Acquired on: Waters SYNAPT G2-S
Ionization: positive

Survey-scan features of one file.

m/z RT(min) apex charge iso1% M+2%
361.0273 4.44 4.6e2 - - -
177.1271 4.44 3.2e2 - - -
142.9853 4.44 2.8e2 - - -
235.1319 4.44 2.7e2 - - -
149.0237 4.44 2.6e2 - - -
118.0665 4.44 2.6e2 - - -
219.9368 4.44 1.6e2 - - -
142.9667 4.50 1.2e3 - - -
116.9742 4.50 5.0e2 - - -
262.8600 4.50 4.3e2 - - -
109.9696 4.50 2.9e2 - - -
441.2989 4.50 2.0e2 - - -
149.9270 4.50 1.9e2 - - -
195.0996 4.50 1.7e2 - - -
220.1132 4.58 5.0e2 - - -
156.9649 4.58 3.3e2 - - -
335.1829 4.58 2.7e2 - - -
282.2229 4.58 2.3e2 - - -
159.9642 4.58 2.3e2 - - -
231.9599 4.58 2.2e2 - - -
210.9393 4.58 1.9e2 - - -
399.8001 4.58 1.8e2 - - -
158.1183 4.58 1.7e2 - - -
152.9792 4.58 1.6e2 - - -
131.9317 4.58 1.3e2 - - -
247.1440 4.63 1.2e3 - - -
179.9175 4.63 7.8e2 - - -
188.9383 4.63 7.0e2 - - -
247.8930 4.63 6.0e2 - - -
219.8978 4.63 3.9e2 - - -
385.8376 4.63 3.4e2 - - -
307.9401 4.63 2.2e2 - - -
445.7992 4.63 1.8e2 - - -
269.1320 4.63 1.7e2 - - -
172.9774 4.71 9.5e2 - - -
270.9086 4.71 7.2e2 - - -
192.9381 4.71 3.0e2 - - -
458.8984 4.71 3.0e2 - - -
248.9046 4.71 2.6e2 - - -
237.1099 4.71 2.4e2 - - -
445.8091 4.71 2.4e2 - - -
407.8219 4.71 1.5e2 - - -
311.8357 4.71 1.3e2 - - -
216.9252 4.71 1.3e2 - - -
227.8842 4.77 9.2e2 - - -
161.0962 4.77 8.3e2 - - -
131.9510 4.77 7.1e2 - - -
156.0427 4.77 6.8e2 - - -
229.1432 4.77 6.5e2 - - -
331.8852 4.77 3.8e2 - - -
196.8867 4.77 3.4e2 - - -
255.8780 4.77 2.8e2 - - -
325.8718 4.77 2.4e2 - - -
158.0037 4.77 1.9e2 - - -
389.8108 4.77 1.9e2 - - -
246.8599 4.77 1.9e2 - - -
179.9386 4.77 1.9e2 - - -
245.8806 4.77 1.5e2 - - -
141.0709 4.77 1.5e2 - - -
286.9211 4.83 1.3e3 - - -
133.0651 4.83 3.7e2 - - -
193.9390 4.83 3.3e2 - - -
213.8867 4.83 3.3e2 - - -
269.1378 4.83 2.6e2 - - -
251.9082 4.83 2.5e2 - - -
220.9238 4.83 2.3e2 - - -
140.9618 4.83 2.2e2 - - -
140.9880 4.83 2.0e2 - - -
101.9565 4.83 1.5e2 - - -
266.9153 4.90 5.5e2 - - -
242.8945 4.90 2.7e2 - - -
328.8778 4.90 2.5e2 - - -
375.8484 4.90 2.2e2 - - -
100.9326 4.90 2.0e2 - - -
124.0872 4.90 1.9e2 - - -
153.9205 4.90 1.5e2 - - -
226.9541 4.90 1.5e2 - - -
366.1116 4.90 1.3e2 - - -
111.9687 4.96 6.6e2 - - -
246.8944 4.96 5.5e2 - - -
166.9585 4.96 4.7e2 - - -
176.9354 4.96 2.1e2 - - -
392.8167 4.96 2.0e2 - - -
229.8603 4.96 1.9e2 - - -
119.9571 4.96 1.8e2 - - -
125.9659 4.96 1.7e2 - - -
276.8864 4.96 1.6e2 - - -
280.8698 4.96 1.5e2 - - -
269.9115 5.04 1.4e3 - - -
102.0133 5.04 8.1e2 - - -
171.1495 5.04 7.6e2 - - -
263.9029 5.04 3.2e2 - - -
234.9405 5.04 3.0e2 - - -
367.8252 5.04 2.6e2 - - -
189.9391 5.04 2.4e2 - - -
165.9230 5.04 2.3e2 - - -
172.8643 5.04 2.0e2 - - -
156.9689 5.04 2.0e2 - - -
207.9870 5.04 1.8e2 - - -
132.9542 5.04 1.5e2 - - -
